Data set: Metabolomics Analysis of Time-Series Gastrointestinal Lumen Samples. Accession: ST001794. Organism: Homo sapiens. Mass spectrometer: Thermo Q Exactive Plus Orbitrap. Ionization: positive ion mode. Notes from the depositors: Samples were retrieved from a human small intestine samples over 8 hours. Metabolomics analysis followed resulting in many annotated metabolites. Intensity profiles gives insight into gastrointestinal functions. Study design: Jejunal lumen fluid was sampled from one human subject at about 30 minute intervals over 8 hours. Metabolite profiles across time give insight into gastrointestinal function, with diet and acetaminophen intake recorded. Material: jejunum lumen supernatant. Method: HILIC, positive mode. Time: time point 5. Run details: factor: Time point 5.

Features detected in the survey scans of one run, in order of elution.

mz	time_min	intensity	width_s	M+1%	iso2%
214.0324	5.51	7.5e5	13	-	-
522.2871	5.51	6.5e5	6	33	-
98.9844	5.51	1.8e5	2	-	-
595.3504	5.52	1.0e6	5	33	-
550.3882	5.52	5.8e5	2	-	-
129.3304	5.53	1.1e6	3	-	-
129.3335	5.53	7.0e5	3	-	-
116.0712	5.53	5.5e5	3	-	-
120.5712	5.53	4.7e5	3	-	-
509.2882	5.53	3.3e5	2	-	-
120.5740	5.53	3.0e5	2	-	-
117.0701	5.53	1.8e5	2	-	-
558.3589	5.53	1.1e6	2	38	-
116.0686	5.53	9.1e5	3	-	-
125.0738	5.53	8.0e5	2	-	-
91.0544	5.53	7.4e5	3	-	-
105.0702	5.53	4.8e5	3	-	-
126.0223	5.53	4.0e5	3	-	-
119.0858	5.53	3.8e5	3	-	-
129.5813	5.53	2.8e5	2	-	-
116.3195	5.53	2.4e5	2	-	-
125.3247	5.53	2.4e5	3	-	-
499.3213	5.53	2.2e5	3	-	-
128.0623	5.53	2.1e5	2	-	-
145.1015	5.53	2.0e5	2	-	-
494.3252	5.54	1.2e6	3	37	-
544.3411	5.54	1.1e6	4	23	-
485.2899	5.54	9.5e5	2	24	-
125.0761	5.54	5.6e5	4	-	-
516.3034	5.54	3.7e5	3	-	-
392.2552	5.54	2.4e5	2	-	-
536.3723	5.54	2.1e5	2	-	-
131.0904	5.55	6.7e5	2	-	-
548.3726	5.55	5.5e5	2	-	-
593.3344	5.55	2.5e5	4	-	-
139.1233	5.55	2.0e5	15	-	-
60.0447	5.56	1.2e6	9	-	-
131.0936	5.56	4.0e5	2	-	-
515.3161	5.56	2.7e5	3	-	-
270.1554	5.56	2.3e5	3	-	-
131.3413	5.56	2.2e5	2	-	-
480.2785	5.56	2.1e5	2	-	-
547.3607	5.56	2.0e5	3	-	-
166.0728	5.56	1.4e6	3	-	-
130.5866	5.56	8.4e5	2	-	-
498.2897	5.56	4.3e5	2	17	-
253.1289	5.56	3.1e5	3	-	-
582.4258	5.56	2.9e5	2	-	-
416.3017	5.56	2.8e5	4	-	-
130.8374	5.56	2.5e5	2	-	-
495.3807	5.56	1.9e5	2	-	-
580.4102	5.57	5.7e5	2	36	-
130.5897	5.57	5.3e5	2	-	-
741.2781	5.57	3.5e5	2	-	-
298.1867	5.57	2.2e5	2	-	-
88.1122	5.58	1.0e6	2	-	-
448.3068	5.58	5.8e5	3	43	-
359.1821	5.58	3.9e5	2	-	-
430.2962	5.58	3.2e5	3	-	-
314.1241	5.58	2.7e5	3	-	-
431.3852	5.58	2.7e5	3	-	-
331.1507	5.58	2.1e5	3	-	-
568.4099	5.59	4.0e5	2	-	-
127.5866	5.59	3.3e5	2	-	-
138.0917	5.59	2.7e5	6	-	-
148.0607	5.59	2.0e5	2	-	-
127.5896	5.59	1.8e5	2	-	-
578.3936	5.60	6.0e5	2	-	-
130.0827	5.60	5.7e5	2	-	-
542.3234	5.60	4.1e5	2	-	-
130.0858	5.60	3.8e5	3	-	-
508.3411	5.60	1.5e6	3	25	-
86.0966	5.60	3.2e5	3	-	-
184.0738	5.61	1.1e6	3	-	-
124.0875	5.61	7.3e5	4	-	-
202.1808	5.61	2.0e5	4	-	-
124.3335	5.62	1.5e6	3	-	-
496.1301	5.62	1.3e6	3	-	-
124.3365	5.62	1.0e6	3	-	-
540.3786	5.62	9.0e5	3	35	-
84.0810	5.62	7.4e5	23	-	-
125.0001	5.62	5.6e5	3	-	-
497.5443	5.62	4.6e5	3	-	-
124.5843	5.62	2.6e5	2	-	-
496.1376	5.63	1.4e6	3	-	-
88.1123	5.63	9.8e5	6	-	-
478.3291	5.63	7.7e5	3	-	-
534.2972	5.63	6.4e5	3	16	-
98.9844	5.63	5.6e5	3	-	-
116.1436	5.63	2.4e5	33	-	-
77.9951	5.63	2.2e5	3	-	-
102.1280	5.64	1.2e6	7	-	-
358.2711	5.64	6.1e5	3	-	-
552.3790	5.64	5.1e5	2	-	-
123.5789	5.64	5.1e5	2	-	-
516.3065	5.64	4.5e5	2	-	-
436.1977	5.64	4.4e5	2	-	-
123.5817	5.64	3.5e5	1	-	-
568.3254	5.64	2.4e5	1	-	-
314.1397	5.64	1.9e5	2	-	-
558.3473	5.65	2.4e6	2	37	8
522.3260	5.65	2.1e6	2	26	-
540.3368	5.65	2.1e6	2	34	-
74.0966	5.65	1.6e6	6	-	-
504.3155	5.65	1.3e6	2	34	-
60.0447	5.65	1.1e6	5	-	-
338.3427	5.65	4.8e5	26	-	-
63.9289	5.65	4.1e5	2	-	-
515.3160	5.65	3.3e5	3	-	-
346.1506	5.65	3.0e5	2	-	-
121.9665	5.65	2.5e5	18	-	-
252.0873	5.65	2.0e5	2	-	-
169.2575	5.66	1.4e6	3	-	-
603.4057	5.66	1.0e6	2	36	-
611.1986	5.66	8.9e5	3	32	-
66.1156	5.66	7.0e5	4	-	-
648.4645	5.66	5.7e5	2	36	-
580.3293	5.66	4.9e5	2	37	-
84.1261	5.66	4.3e5	4	-	-
478.2941	5.66	3.5e5	2	-	-
92.0371	5.66	3.4e5	6	-	-
480.3096	5.66	2.5e5	3	22	-
100.1123	5.66	2.2e5	20	-	-
303.0873	5.66	2.0e5	2	-	-
492.3101	5.67	6.5e5	2	34	-
68.1297	5.67	4.8e5	4	-	-
526.2660	5.67	3.9e5	2	-	-
495.3806	5.67	2.2e5	11	-	-
376.1614	5.67	2.0e5	2	-	-
76.0758	5.67	6.8e5	2	-	-
359.1823	5.67	4.6e5	2	-	-
214.0711	5.67	2.5e5	27	-	-
134.0604	5.67	2.2e5	2	-	-
104.1072	5.68	9.5e5	3	-	-
199.0833	5.68	4.0e5	3	-	-
552.2090	5.68	2.2e5	2	-	-
277.0926	5.68	2.0e5	4	-	-
454.2938	5.68	2.0e5	2	-	-
144.9825	5.69	2.3e6	35	-	-
490.2918	5.69	5.4e5	2	23	-
558.2561	5.69	4.2e5	4	28	-
214.0677	5.69	2.0e5	35	-	-
76.0759	5.70	1.7e6	3	2	-
312.1311	5.70	1.0e6	3	13	-
563.2115	5.70	2.4e5	3	-	-
102.1280	5.71	1.2e6	4	10	-
88.1123	5.71	1.1e6	7	-	-
279.1711	5.71	3.6e5	3	-	-
116.0709	5.71	2.4e5	6	-	-
432.1875	5.71	2.3e5	4	17	-
219.0844	5.71	2.1e5	8	-	-
435.2516	5.71	1.9e5	3	38	-
247.1448	5.72	9.7e5	3	16	-
214.1460	5.72	6.8e5	22	-	-
118.0865	5.72	6.2e5	10	-	-
61.0400	5.72	3.9e5	15	-	-
226.1810	5.72	2.8e5	28	-	-
393.2413	5.72	2.1e5	3	-	-
148.0607	5.72	2.0e5	17	-	-
338.1817	5.72	1.9e5	2	-	-
146.9807	5.73	1.0e6	7	-	-
578.3137	5.73	3.4e5	2	26	-
538.3209	5.73	2.5e5	2	-	-
601.3898	5.73	2.3e5	2	-	-
556.3317	5.74	1.5e6	2	30	-
509.3601	5.74	7.6e5	5	32	-
77.0388	5.75	1.6e6	17	-	-
110.0603	5.75	8.0e5	2	8	-
105.0450	5.75	2.4e5	22	-	-
261.1454	5.76	2.5e5	4	-	-
204.0873	5.76	2.0e5	8	-	-
306.2028	5.76	1.8e5	4	-	-
74.0966	5.76	1.7e6	4	-	-
275.1109	5.76	8.1e5	3	10	-
486.2838	5.76	5.8e5	5	29	-
298.1868	5.76	4.9e5	4	15	-
528.3001	5.76	3.4e5	3	39	-
531.3114	5.76	3.4e5	2	-	-
270.1557	5.76	2.9e5	4	-	-
502.2577	5.76	1.9e5	4	38	-
214.0997	5.77	1.2e6	7	-	-
481.3283	5.77	1.1e6	3	-	-
214.0311	5.77	5.7e5	4	-	-
462.3223	5.77	2.7e5	3	39	-
508.3394	5.77	2.7e5	5	-	-
253.1290	5.77	2.3e5	3	-	-
279.1711	5.78	2.2e6	3	16	-
411.1635	5.78	5.0e5	3	19	-
446.2909	5.78	3.7e5	3	32	-
85.1324	5.79	1.2e6	3	-	-
406.2082	5.79	5.3e5	3	21	-
126.0665	5.79	3.0e5	3	-	-
227.1280	5.79	2.1e5	3	-	-
90.0916	5.80	1.2e6	1	8	-
60.0447	5.80	9.4e5	4	-	-
434.2394	5.80	4.6e5	3	-	-
480.3326	5.80	2.7e5	3	-	-
299.0745	5.80	2.0e5	4	-	-
482.3260	5.80	1.2e6	2	41	10
322.1504	5.80	2.8e5	4	-	-
287.0746	5.80	2.6e5	4	-	-
294.1192	5.80	1.9e5	4	-	-
90.0916	5.81	2.2e6	2	4	-
466.2998	5.81	1.3e6	2	30	-
581.2941	5.81	1.0e6	2	26	-
501.3370	5.81	4.7e5	2	30	-
510.3204	5.81	3.8e5	2	23	-
488.2813	5.81	2.4e5	2	-	-
310.1506	5.81	2.1e5	3	-	-
480.3100	5.82	1.8e6	2	24	-
210.1243	5.82	4.3e5	3	8	-
466.3176	5.82	3.9e5	2	30	55
195.1233	5.82	3.6e5	37	-	-
431.3852	5.82	3.6e5	36	-	-
214.1455	5.83	5.8e5	3	-	-
214.0297	5.83	4.6e5	3	-	-
475.2926	5.83	4.6e5	2	24	-
198.1773	5.83	2.3e5	5	-	-
502.2922	5.83	2.3e5	2	-	-
528.3326	5.83	1.9e5	3	44	-
392.2556	5.84	2.0e5	3	-	-
118.0865	5.84	7.0e5	4	-	-
74.0966	5.85	1.7e6	3	-	-
60.0641	5.85	5.1e5	54	-	-
500.2759	5.85	3.2e5	2	-	-
88.1123	5.86	8.7e5	5	-	-
232.1549	5.86	4.1e5	3	-	-
488.2762	5.86	3.6e5	2	36	-
77.0387	5.87	1.6e6	5	8	-
130.0978	5.87	1.2e6	2	-	-
402.3084	5.87	4.1e5	3	19	-
100.0508	5.87	2.4e5	3	-	-
498.2899	5.87	2.1e5	2	-	-
118.0866	5.88	7.4e5	1	-	-
476.2773	5.88	6.3e5	2	26	-
70.0653	5.89	2.2e5	4	-	-
112.0872	5.89	2.0e5	3	-	-
60.0447	5.90	1.1e6	4	-	-
146.9807	5.90	9.4e5	12	-	-
263.0768	5.91	1.1e6	6	12	-
308.1348	5.91	4.8e5	5	-	-
61.0400	5.91	3.5e5	11	-	-
313.1553	5.91	1.9e5	3	-	-
414.1979	5.91	1.7e6	3	15	4
214.1058	5.91	5.2e5	61	-	-
285.0590	5.91	2.2e5	5	-	-
298.1154	5.92	1.8e6	3	9	-
419.1534	5.92	1.8e6	3	19	-
118.0865	5.92	7.9e5	3	-	-
442.2291	5.92	5.2e5	3	19	-
166.0728	5.92	4.4e5	3	-	-
609.1829	5.92	4.3e5	2	31	-
435.1273	5.92	4.2e5	3	15	-
356.1686	5.92	1.8e5	3	-	-
74.0966	5.94	2.0e6	6	-	-
95.0494	5.94	4.5e5	8	-	-
277.1191	5.94	1.9e5	3	-	-
142.0041	5.94	1.9e5	9	-	-
118.0865	5.95	8.7e5	5	-	-
481.4011	5.95	2.6e5	2	32	-
344.2553	5.96	1.2e6	3	19	-
102.1280	5.96	9.9e5	6	-	-
402.3084	5.96	4.1e5	4	16	-
115.1233	5.96	2.5e5	36	-	-
443.3241	5.96	2.4e5	2	-	-
444.3807	5.96	2.0e5	35	-	-
214.0297	5.96	4.8e5	4	-	-
74.0966	5.97	1.8e6	2	-	-
60.0447	5.97	9.5e5	4	-	-
220.1195	5.97	2.5e5	3	-	-
703.3890	5.98	1.9e5	2	-	-
112.0508	5.99	1.7e6	3	4	-
119.0688	5.99	2.8e5	25	-	-
140.1556	5.99	3.3e5	3	-	-
252.0345	5.99	2.2e5	8	-	-
466.3175	6.00	2.0e6	3	27	-
488.2995	6.00	5.4e5	3	30	-
448.3069	6.00	5.1e5	3	24	-
511.3759	6.00	4.4e5	3	32	-
483.3442	6.00	2.8e5	3	27	-
92.0371	6.00	2.5e5	4	-	-
134.1179	6.00	2.0e5	3	-	-
531.3113	6.01	7.0e5	3	33	-
514.2847	6.01	6.6e5	3	33	-
102.1280	6.02	9.8e5	6	-	-
696.4183	6.02	5.1e5	2	39	-
701.3738	6.02	4.6e5	3	40	-
74.0602	6.02	4.1e5	2	-	-
214.1092	6.02	2.9e5	34	-	-
214.0363	6.02	2.7e5	4	-	-
214.1486	6.02	6.4e5	2	10	-
139.1233	6.02	3.4e5	17	-	-
83.0606	6.03	2.3e6	5	-	-
74.0966	6.03	2.1e6	2	-	-
88.1123	6.03	7.9e5	5	-	-
198.1773	6.03	1.9e5	7	-	-
625.1782	6.04	1.2e6	2	31	-
647.1603	6.04	8.1e5	2	35	-
317.0666	6.04	2.3e5	2	-	-
129.0774	6.04	2.1e5	16	-	-
77.0387	6.04	1.8e6	14	-	-
699.3585	6.04	4.4e5	2	34	-
694.4024	6.04	4.3e5	2	41	-
353.2697	6.04	2.4e5	2	-	-
272.1134	6.05	2.1e5	4	-	-
434.2034	6.06	4.4e5	3	-	-
113.0711	6.06	3.6e5	1	-	-
439.1586	6.06	2.9e5	3	-	-
209.1545	6.06	2.1e5	3	-	-
429.2108	6.06	2.1e5	3	-	-
455.1326	6.06	1.9e5	3	-	-
113.1076	6.07	3.0e5	21	-	-
287.0746	6.07	1.9e5	5	-	-
430.2962	6.07	7.5e5	3	28	-
147.0768	6.07	5.8e5	4	-	-
528.2640	6.07	4.6e5	3	-	-
130.0502	6.07	2.2e5	3	-	-
310.1770	6.08	1.3e6	3	16	-
60.0447	6.08	8.5e5	6	3	-
309.1567	6.08	5.1e5	3	-	-
287.1011	6.08	5.0e5	4	-	-
323.1721	6.08	4.1e5	3	17	-
142.0041	6.08	2.1e5	5	-	-
696.4183	6.09	3.6e5	2	32	-
701.3734	6.09	3.4e5	3	-	-
322.1504	6.10	4.9e5	4	10	-
492.1876	6.10	4.1e5	4	23	-
277.0925	6.10	3.9e5	4	17	-
61.0400	6.10	3.4e5	4	-	-
214.1022	6.11	1.2e6	67	-	-
60.0641	6.11	4.6e5	4	-	-
83.0606	6.12	2.2e6	4	-	-
235.1196	6.12	9.6e5	3	12	-
694.4024	6.12	2.5e5	2	38	-
699.3583	6.12	2.4e5	2	41	-
138.0554	6.12	2.0e5	3	-	-
112.0508	6.13	2.8e5	3	-	-
484.2918	6.13	2.8e5	3	13	-
408.1875	6.13	4.1e5	3	-	-
413.1428	6.13	3.7e5	3	18	-
102.0916	6.13	2.7e5	4	-	-
488.2994	6.13	2.3e5	4	27	-
436.2186	6.14	4.9e5	3	22	-
547.3428	6.15	9.4e5	2	36	-
102.1280	6.15	9.2e5	9	-	-
530.3159	6.15	4.5e5	2	28	-
161.0925	6.15	4.1e5	3	-	-
546.3302	6.15	3.1e5	3	-	-
512.3053	6.15	2.1e5	2	-	-
144.0659	6.15	1.9e5	3	-	-
494.2948	6.15	1.8e5	3	-	-
77.0387	6.16	1.6e6	10	-	-
135.1019	6.16	4.2e5	5	-	-
83.0606	6.16	2.1e6	7	-	-
533.3269	6.16	1.0e6	2	29	-
342.2397	6.16	9.1e5	3	19	-
60.0447	6.16	8.2e5	4	-	-
540.3769	6.16	6.7e5	3	32	-
314.0926	6.16	4.6e5	4	7	-
516.3002	6.16	4.3e5	3	34	-
598.4302	6.16	2.5e5	3	33	-
498.2899	6.16	2.4e5	2	-	-
538.2820	6.16	1.9e5	2	39	-
318.1821	6.17	3.6e5	3	17	-
562.3598	6.17	2.4e5	3	36	-
214.0299	6.18	4.8e5	7	-	-
126.0665	6.18	1.9e5	3	-	-
625.1782	6.18	1.7e6	3	31	7
647.1602	6.18	9.1e5	3	34	9
60.0641	6.18	4.1e5	5	-	-
317.0666	6.18	3.0e5	3	-	-
101.0793	6.19	5.1e5	4	-	-
259.1481	6.19	4.4e5	39	-	-
106.0865	6.19	2.6e5	4	-	-
425.1429	6.21	1.9e6	3	24	-
118.0865	6.21	1.1e6	9	-	-
441.1170	6.21	8.7e5	2	19	4
265.1778	6.21	8.4e5	15	-	-
378.2397	6.21	8.3e5	2	17	-
88.1123	6.21	7.1e5	6	-	-
303.2400	6.21	3.2e5	4	-	-
436.2930	6.21	2.6e5	2	-	-
447.1987	6.21	2.4e5	2	-	-
550.1933	6.21	2.3e5	3	-	-
448.2189	6.22	1.0e6	2	27	-
414.3014	6.22	4.5e5	3	33	-
382.2013	6.22	2.0e5	9	-	-
267.1686	6.22	1.8e5	4	-	-
139.1233	6.23	5.4e5	14	12	-
396.1967	6.23	1.8e5	3	-	-
160.0972	6.24	1.1e6	4	12	-
265.1555	6.24	1.0e6	3	14	-
214.0303	6.24	4.2e5	4	16	-
113.1076	6.24	4.0e5	8	-	-
489.3024	6.24	6.0e5	2	-	-
504.2731	6.25	6.7e5	3	34	-
214.0334	6.25	6.2e5	8	-	-
513.3811	6.25	5.2e5	2	-	-
710.4964	6.25	5.0e5	2	43	-
79.0544	6.27	2.6e5	4	-	-
